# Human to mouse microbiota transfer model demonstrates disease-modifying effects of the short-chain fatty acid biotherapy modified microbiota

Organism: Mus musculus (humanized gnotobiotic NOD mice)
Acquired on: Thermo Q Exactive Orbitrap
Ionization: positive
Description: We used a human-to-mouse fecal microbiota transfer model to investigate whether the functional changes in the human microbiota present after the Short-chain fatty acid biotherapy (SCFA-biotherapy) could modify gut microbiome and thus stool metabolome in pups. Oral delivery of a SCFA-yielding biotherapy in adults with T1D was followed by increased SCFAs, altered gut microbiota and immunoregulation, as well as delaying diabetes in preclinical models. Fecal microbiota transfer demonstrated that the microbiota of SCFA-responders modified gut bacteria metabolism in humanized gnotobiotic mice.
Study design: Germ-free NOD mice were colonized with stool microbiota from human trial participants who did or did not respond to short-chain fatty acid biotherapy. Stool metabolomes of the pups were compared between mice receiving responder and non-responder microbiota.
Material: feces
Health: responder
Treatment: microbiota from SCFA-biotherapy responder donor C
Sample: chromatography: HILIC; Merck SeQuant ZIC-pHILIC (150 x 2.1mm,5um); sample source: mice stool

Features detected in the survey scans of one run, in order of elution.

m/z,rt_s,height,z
231.097,641,2.4e6,-
355.223,641,2.4e6,-
222.113,641,1.5e6,-
417.201,641,1.2e6,-
213.077,642,5.3e6,-
194.103,642,3.1e6,-
378.201,642,1.2e6,-
291.085,642,1.2e6,-
164.071,642,1.1e6,-
385.161,642,1.0e6,-
233.100,643,5.7e6,-
211.070,643,2.7e6,-
220.108,643,2.6e6,-
233.113,643,2.0e6,-
266.114,643,1.9e6,-
188.129,643,1.8e6,-
116.071,643,1.8e6,-
206.066,643,1.7e6,-
175.108,643,1.6e6,-
210.113,643,1.6e6,-
162.041,643,1.5e6,-
310.128,643,1.5e6,-
413.154,643,1.1e6,-
208.022,644,4.7e6,-
181.059,644,3.5e6,-
246.145,644,2.9e6,-
341.185,644,1.5e6,-
383.181,644,1.5e6,-
353.133,644,1.4e6,-
404.153,644,1.3e6,-
410.167,644,1.2e6,-
111.044,644,1.1e6,-
300.144,644,3.1e6,-
344.165,644,2.2e6,-
316.152,644,1.4e6,-
192.066,644,1.3e6,-
297.109,644,1.2e6,-
366.201,644,1.1e6,-
300.120,645,4.4e6,1
186.113,645,4.0e6,-
217.098,645,3.6e6,-
148.039,645,2.2e6,-
368.135,645,2.0e6,-
207.985,645,1.8e6,-
209.121,645,1.6e6,-
437.155,645,1.5e6,-
190.099,645,1.4e6,-
472.158,645,1.4e6,-
293.113,645,1.2e6,-
397.160,645,1.2e6,-
208.088,646,4.4e6,-
160.080,646,1.8e6,-
222.077,646,1.8e6,-
324.128,646,1.5e6,-
441.131,646,1.1e6,-
134.060,647,3.5e6,-
271.069,647,2.5e6,-
298.091,647,2.1e6,-
208.136,647,1.7e6,-
274.007,647,1.4e6,-
388.112,647,1.3e6,-
271.093,647,1.1e6,-
186.088,647,1.0e6,-
254.138,648,4.0e6,-
144.045,648,3.0e6,-
146.072,648,2.3e6,-
246.017,648,2.3e6,-
116.050,648,2.1e6,-
234.088,648,2.0e6,-
439.102,648,1.6e6,-
252.160,648,1.3e6,-
92.049,648,1.3e6,-
185.072,648,1.3e6,-
214.119,649,4.4e6,-
187.058,649,3.1e6,-
265.118,649,3.1e6,-
348.156,649,2.3e6,-
138.043,649,2.1e6,-
352.187,649,1.4e6,-
390.203,649,1.4e6,-
262.149,649,1.4e6,-
291.155,649,1.3e6,-
395.216,649,1.1e6,-
415.114,650,4.0e6,1
270.134,650,2.5e6,-
508.143,650,1.5e6,-
284.161,650,1.2e6,-
217.108,650,1.1e6,-
208.077,651,5.6e6,-
280.166,651,3.2e6,-
202.119,651,3.1e6,-
280.140,651,3.0e6,-
227.128,651,2.9e6,-
244.155,651,1.8e6,-
219.106,651,1.5e6,-
237.124,651,1.4e6,-
147.065,651,1.4e6,-
253.028,651,1.3e6,-
184.097,652,3.4e6,-
175.079,652,3.2e6,2
